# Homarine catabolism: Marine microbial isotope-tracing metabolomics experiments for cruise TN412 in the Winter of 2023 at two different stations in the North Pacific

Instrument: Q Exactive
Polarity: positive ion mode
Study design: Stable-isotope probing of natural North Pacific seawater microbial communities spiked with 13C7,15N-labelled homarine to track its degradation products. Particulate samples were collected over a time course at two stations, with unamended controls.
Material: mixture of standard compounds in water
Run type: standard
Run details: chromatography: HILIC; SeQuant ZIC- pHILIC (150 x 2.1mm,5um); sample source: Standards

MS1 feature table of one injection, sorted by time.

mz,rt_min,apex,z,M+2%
165.064,17.09,3.4e4,-,-
142.086,17.09,2.5e4,-,-
112.051,17.12,4.4e4,-,-
127.087,17.15,3.5e4,-,-
107.071,17.16,3.7e4,-,-
138.027,17.19,3.2e4,-,-
113.110,17.22,7.7e4,-,-
143.040,17.22,3.6e4,-,-
282.030,17.24,4.0e4,-,-
143.011,17.24,4.0e4,-,-
95.050,17.26,1.3e5,-,-
176.093,17.26,3.0e4,-,-
112.062,17.27,1.0e5,-,-
95.061,17.27,7.6e4,-,-
60.058,17.27,5.4e4,-,-
141.005,17.29,3.4e4,-,-
84.056,17.30,1.1e5,-,-
99.532,17.30,4.2e4,-,-
165.113,17.30,2.8e4,-,-
85.051,17.32,2.6e4,-,-
112.051,17.33,4.1e4,-,-
139.988,17.33,3.6e4,-,-
267.976,17.33,2.9e4,-,-
111.056,17.35,7.5e4,-,-
156.991,17.35,3.4e4,-,-
91.030,17.35,3.2e4,-,-
108.056,17.36,3.4e4,-,-
103.087,17.38,1.2e5,-,-
119.082,17.38,5.4e4,-,-
110.097,17.39,3.0e4,-,-
136.087,17.41,4.1e4,-,-
84.045,17.41,2.6e4,-,-
135.085,17.43,5.7e4,-,-
60.058,17.43,5.4e4,-,-
178.986,17.43,2.8e4,-,-
149.082,17.44,2.8e4,-,-
122.071,17.46,1.1e5,-,-
118.035,17.46,9.9e4,-,-
113.109,17.46,5.7e4,-,-
269.162,17.47,7.6e4,-,-
125.082,17.47,7.2e4,-,-
130.933,17.47,4.5e4,-,-
128.082,17.47,2.7e4,-,-
240.022,17.50,9.7e4,-,-
140.021,17.50,7.0e4,-,-
220.920,17.50,2.8e4,-,-
226.180,17.50,2.6e4,-,-
241.019,17.52,9.9e4,-,-
232.984,17.52,4.6e4,-,-
95.050,17.55,1.4e5,1,-
324.077,17.55,2.7e4,-,-
542.940,17.55,2.5e4,-,-
115.050,17.60,2.5e4,-,-
94.546,17.61,9.6e4,-,-
93.070,17.61,6.1e4,-,-
60.058,17.64,5.3e4,-,-
81.045,17.67,5.1e4,-,-
119.082,17.67,4.1e4,-,-
120.033,17.67,2.5e4,-,-
141.005,17.69,3.3e4,-,-
523.896,17.69,2.5e4,-,-
437.997,17.70,3.4e4,-,-
113.109,17.75,5.5e4,-,-
90.092,17.78,1.1e5,-,-
60.058,17.78,5.5e4,-,-
60.045,17.81,2.1e5,-,-
127.073,17.83,5.2e4,-,-
352.980,17.83,2.5e4,-,-
142.086,17.83,2.5e4,-,-
113.109,17.87,5.5e4,-,-
178.963,17.87,2.6e4,-,-
94.546,17.89,8.5e4,-,-
274.274,17.89,4.0e4,-,-
82.538,17.91,2.1e5,-,-
95.050,17.91,1.3e5,-,-
167.107,17.91,2.9e4,-,-
149.060,17.92,2.5e4,-,-
60.058,17.94,5.1e4,-,-
114.119,17.94,4.6e4,-,-
92.037,17.95,2.2e5,-,-
77.039,17.97,3.5e4,-,-
242.020,17.98,3.2e4,-,-
122.006,18.01,2.2e5,-,-
95.050,18.01,1.4e5,-,-
141.005,18.03,3.6e4,-,-
83.039,18.03,2.5e4,-,-
60.045,18.05,2.1e5,-,-
94.547,18.08,6.6e4,-,-
93.070,18.08,5.0e4,-,-
113.109,18.12,5.5e4,-,-
185.026,18.14,2.5e4,-,-
238.988,18.15,6.1e4,-,-
112.051,18.17,3.6e4,-,-
234.185,18.17,2.8e4,-,-
215.164,18.17,2.6e4,-,-
123.007,18.19,3.3e4,-,-
239.964,18.19,2.8e4,-,-
237.987,18.20,1.5e5,-,-
94.546,18.22,1.0e5,-,-
114.559,18.22,3.0e4,-,-
85.077,18.28,1.4e5,-,-
103.087,18.28,6.5e4,-,-
119.082,18.28,4.9e4,-,-
223.987,18.31,5.2e4,-,-
94.546,18.33,9.5e4,-,-
92.037,18.36,2.2e5,-,-
74.061,18.39,1.8e5,-,-
60.045,18.42,2.2e5,-,-
143.030,18.47,6.1e4,-,-
312.112,18.47,4.1e4,-,-
95.050,18.48,1.4e5,-,-
94.546,18.48,8.5e4,-,-
100.112,18.48,4.8e4,-,-
99.067,18.51,3.0e4,-,-
144.052,18.54,2.6e4,-,-
113.109,18.56,5.5e4,-,-
60.058,18.57,5.4e4,-,-
124.051,18.59,2.9e4,-,-
112.051,18.62,3.3e4,-,-
231.983,18.64,1.8e5,-,-
236.953,18.64,3.4e4,-,-
130.086,18.65,1.2e5,-,-
215.164,18.67,2.8e4,-,-
170.068,18.67,2.5e4,-,-
113.109,18.68,4.9e4,-,-
84.081,18.75,8.4e4,-,-
60.058,18.75,4.9e4,-,-
106.087,18.76,4.1e4,-,-
199.181,18.76,2.9e4,-,-
148.116,18.76,2.6e4,-,-
130.086,18.78,1.9e5,1,-
98.072,18.79,2.0e5,-,-
116.002,18.81,1.5e5,-,-
210.109,18.81,5.9e4,-,-
101.028,18.81,2.7e4,-,-
209.075,18.82,2.8e4,-,-
96.089,18.87,1.0e5,-,-
113.109,18.87,4.8e4,-,-
112.051,18.87,3.5e4,-,-
95.050,18.95,1.5e5,1,-
118.035,18.96,1.3e5,-,-
77.039,18.96,3.7e4,-,-
94.546,18.98,9.4e4,-,-
91.030,18.98,3.1e4,-,-
366.911,18.98,2.7e4,-,-
303.902,19.00,1.6e5,1,-
320.929,19.00,5.4e4,-,-
60.058,19.00,5.3e4,-,-
98.097,19.00,4.7e4,-,-
448.951,19.00,4.6e4,-,-
95.050,19.01,1.5e5,-,-
274.959,19.01,1.1e5,-,-
321.913,19.01,6.1e4,-,-
360.906,19.01,4.8e4,-,-
392.287,19.01,2.5e4,-,-
344.929,19.03,1.2e5,1,-
262.888,19.03,7.6e4,-,-
113.109,19.03,4.6e4,-,-
441.913,19.03,2.8e4,-,-
325.884,19.04,4.7e4,-,-
73.065,19.04,2.9e4,-,-
114.559,19.06,2.5e4,-,-
113.109,19.10,5.3e4,-,-
102.034,19.12,8.9e4,-,-
233.980,19.14,5.8e4,-,-
118.035,19.18,1.1e5,-,-
95.050,19.20,1.2e5,-,-
112.051,19.20,3.3e4,-,-
113.109,19.21,5.6e4,-,-
199.041,19.28,1.9e5,-,-
82.538,19.29,2.1e5,-,-
60.058,19.29,4.4e4,-,-
307.956,19.31,2.8e4,-,-
128.954,19.37,4.3e4,-,-
186.944,19.37,2.9e4,-,-
94.546,19.38,9.5e4,-,-
77.039,19.38,3.3e4,-,-
118.035,19.40,1.2e5,-,-
82.538,19.42,2.0e5,-,-
60.058,19.43,4.7e4,-,-
73.532,19.45,3.9e4,-,-
201.039,19.46,6.0e4,-,-
101.028,19.49,2.6e4,-,-
113.109,19.53,4.5e4,-,-
130.098,19.54,3.3e4,-,-
219.109,19.57,2.9e4,-,-
92.037,19.60,2.2e5,1,-
113.109,19.60,4.5e4,-,-
158.092,19.60,3.3e4,-,-
112.062,19.62,7.6e4,-,-
95.061,19.62,6.1e4,-,-
143.011,19.62,3.9e4,-,-
82.538,19.63,1.7e5,-,-
176.116,19.65,3.2e4,-,-
238.115,19.67,5.6e4,-,-
77.039,19.67,3.5e4,-,-
94.066,19.68,4.3e4,-,-
95.050,19.70,1.7e5,-,-
136.022,19.71,6.3e4,-,-
337.899,19.71,3.5e4,-,-
215.088,19.73,3.6e4,-,-
113.109,19.74,4.3e4,-,-
77.039,19.76,3.7e4,-,-
94.546,19.79,9.0e4,-,-
128.954,19.82,2.9e4,-,-
82.538,19.84,2.2e5,-,-
118.035,19.85,1.3e5,-,-
113.109,19.85,4.7e4,-,-
94.546,19.87,1.1e5,-,-
229.950,19.87,2.7e4,-,-
112.051,19.88,3.6e4,-,-
60.058,19.90,4.4e4,-,-
60.045,19.93,2.3e5,-,-
95.050,19.98,1.7e5,1,-
136.022,19.98,5.8e4,-,-
103.087,20.07,4.8e4,-,-
94.546,20.08,9.9e4,-,-
119.082,20.08,3.0e4,-,-
101.028,20.08,3.0e4,-,-
137.984,20.10,4.2e4,-,-
124.051,20.10,2.5e4,-,-
222.112,20.13,2.5e4,-,-
113.109,20.16,3.7e4,-,-
85.077,20.18,1.3e5,-,-
94.546,20.18,9.7e4,-,-
140.082,20.18,6.7e4,-,-
120.972,20.18,4.0e4,-,-
95.050,20.22,1.6e5,-,-
113.109,20.27,4.2e4,-,-
60.058,20.33,3.4e4,-,-
77.039,20.36,4.2e4,-,-
101.028,20.40,2.7e4,-,-
74.061,20.44,1.8e5,-,-
99.532,20.46,5.0e4,-,-
414.980,20.52,5.6e4,-,-
113.109,20.52,4.5e4,-,-
171.138,20.54,2.9e4,-,-
95.050,20.57,2.0e5,-,-
142.002,20.57,5.0e4,-,-
94.546,20.58,8.4e4,-,-
135.102,20.58,2.6e4,-,-
82.538,20.61,2.3e5,-,-
112.051,20.61,3.7e4,-,-
119.069,20.63,1.4e5,-,-
101.028,20.63,2.8e4,-,-
60.058,20.64,2.7e4,-,-
279.159,20.66,3.7e4,-,-
74.061,20.69,1.7e5,-,-
77.039,20.72,5.9e4,-,-
125.020,20.72,4.5e4,-,-
95.050,20.74,2.1e5,1,-
94.547,20.74,7.0e4,-,-
90.526,20.78,5.5e4,-,-
105.045,20.78,2.9e4,-,-
164.136,20.78,2.5e4,-,-
228.196,20.82,1.0e5,-,-
94.546,20.83,8.2e4,-,-
100.112,20.83,4.7e4,-,-
83.039,20.86,2.5e4,-,-
501.914,20.96,4.4e4,-,-
139.988,20.99,3.5e4,-,-
124.051,21.00,2.7e4,-,-
96.081,21.06,3.1e4,-,-
95.050,21.08,2.2e5,-,-
91.042,21.11,3.5e4,-,-
178.986,21.13,3.0e4,-,-
352.980,21.13,2.7e4,-,-
290.269,21.14,2.5e4,-,-
113.109,21.19,4.2e4,-,-
99.532,21.20,5.8e4,-,-
94.546,21.23,8.4e4,-,-
60.058,21.25,3.3e4,-,-
102.022,21.27,2.1e5,-,-
83.038,21.27,5.3e4,-,-
113.109,21.27,4.2e4,-,-
124.051,21.30,2.5e4,-,-
101.028,21.31,3.5e4,-,-
113.109,21.36,3.7e4,-,-
89.035,21.36,2.8e4,-,-
334.090,21.36,2.5e4,-,-
107.071,21.38,3.9e4,-,-
199.180,21.38,2.7e4,-,-
228.232,21.41,3.3e4,-,-
217.006,21.44,3.2e4,-,-
257.267,21.45,3.0e4,-,-
142.002,21.47,4.7e4,-,-
118.035,21.50,1.7e5,-,-
367.094,21.53,2.1e5,-,-
113.109,21.53,3.2e4,-,-
178.123,21.53,2.7e4,-,-
92.037,21.56,1.5e5,-,-
94.546,21.56,8.0e4,-,-
113.109,21.58,3.9e4,-,-
118.035,21.59,1.6e5,-,-
162.929,21.59,2.6e4,-,-
94.547,21.61,4.8e4,-,-
60.058,21.61,3.1e4,-,-
60.058,21.70,3.2e4,-,-
94.547,21.72,9.6e4,-,-
102.034,21.72,7.2e4,-,-
102.022,21.83,2.1e5,-,-
94.546,21.84,7.5e4,-,-
96.958,21.84,5.5e4,-,-
98.072,21.86,2.3e5,-,-
88.076,21.86,2.2e5,-,-
118.035,21.89,1.9e5,-,-
77.039,21.90,6.3e4,-,-
98.072,22.01,2.0e5,-,-
112.051,22.01,4.0e4,-,-
102.034,22.03,6.5e4,-,-
124.051,22.03,3.1e4,-,-
88.076,22.06,2.0e5,-,-
150.027,22.06,2.8e4,-,-
215.088,22.07,6.2e4,-,-
96.089,22.09,6.3e4,-,-
142.004,22.09,3.2e4,-,-
196.961,22.09,2.6e4,-,-
123.067,22.12,4.9e4,-,-
91.055,22.14,6.5e4,-,-
60.058,22.15,2.8e4,-,-
62.061,22.17,1.9e5,-,-
223.096,22.18,4.5e4,-,-
178.986,22.20,2.7e4,-,-
124.004,22.21,2.8e4,-,-
77.039,22.23,5.4e4,-,-
304.248,22.25,2.6e4,-,-
124.051,22.25,2.5e4,-,-
158.154,22.26,3.2e4,-,-
124.004,22.31,3.4e4,-,-
113.109,22.32,4.6e4,-,-
88.076,22.37,2.3e5,-,-
98.072,22.37,2.3e5,-,-
92.037,22.37,1.4e5,-,-
124.004,22.43,2.8e4,-,-
178.963,22.43,2.6e4,-,-
102.022,22.46,1.9e5,-,-
85.077,22.49,1.6e5,-,-
103.087,22.49,8.8e4,-,-
119.082,22.49,4.4e4,-,-
179.093,22.49,2.5e4,-,-
94.546,22.54,7.8e4,-,-
113.109,22.56,3.0e4,-,-
94.546,22.57,9.3e4,-,-
93.070,22.59,3.9e4,-,-
124.004,22.59,2.6e4,-,-
124.051,22.60,3.4e4,-,-
77.039,22.62,5.5e4,-,-
85.077,22.63,1.2e5,-,-
87.092,22.63,2.7e4,-,-
74.061,22.68,2.1e5,-,-
60.058,22.68,2.6e4,-,-
124.004,22.73,3.3e4,-,-
77.039,22.76,5.8e4,-,-
62.061,22.77,1.8e5,-,-
83.061,22.82,1.8e5,-,-
116.989,22.85,5.1e4,-,-
92.037,22.87,1.1e5,-,-
73.077,22.90,1.7e5,-,-
140.082,22.90,7.1e4,-,-
69.045,22.90,5.8e4,-,-
102.067,22.90,4.0e4,-,-
99.067,22.90,2.5e4,-,-
88.024,22.93,3.3e4,-,-
124.004,22.93,3.0e4,-,-
94.546,22.95,7.6e4,-,-
98.072,22.98,2.3e5,-,-
116.002,22.99,2.1e5,-,-
270.012,22.99,3.9e4,-,-
140.004,23.04,2.1e5,-,-
498.951,23.06,2.7e4,-,-
88.023,23.06,2.7e4,-,-
253.952,23.07,2.8e4,-,-
74.061,23.09,2.2e5,-,-
112.062,23.12,6.9e4,-,-
88.024,23.12,3.6e4,-,-
415.982,23.13,2.8e4,-,-
72.081,23.15,8.0e4,-,-
171.959,23.15,6.6e4,-,-
120.033,23.15,5.5e4,-,-
200.042,23.15,5.4e4,-,-
190.956,23.18,1.8e5,-,-
328.978,23.18,3.7e4,-,-
517.891,23.18,3.2e4,-,-
269.010,23.20,1.3e5,-,-
226.021,23.20,7.1e4,-,-
114.956,23.21,2.1e5,-,-
167.046,23.21,6.5e4,-,-
217.006,23.21,4.7e4,-,-
98.978,23.21,3.8e4,-,-
416.978,23.21,2.7e4,-,-
182.024,23.23,8.8e4,-,-
94.546,23.23,8.2e4,-,-
227.018,23.23,6.9e4,-,-
188.923,23.23,5.1e4,-,-
370.991,23.23,2.8e4,-,-
125.020,23.24,1.0e5,-,-
175.990,23.24,2.9e4,-,-
352.980,23.24,2.7e4,-,-
197.995,23.24,2.6e4,-,-
271.008,23.26,3.7e4,-,-
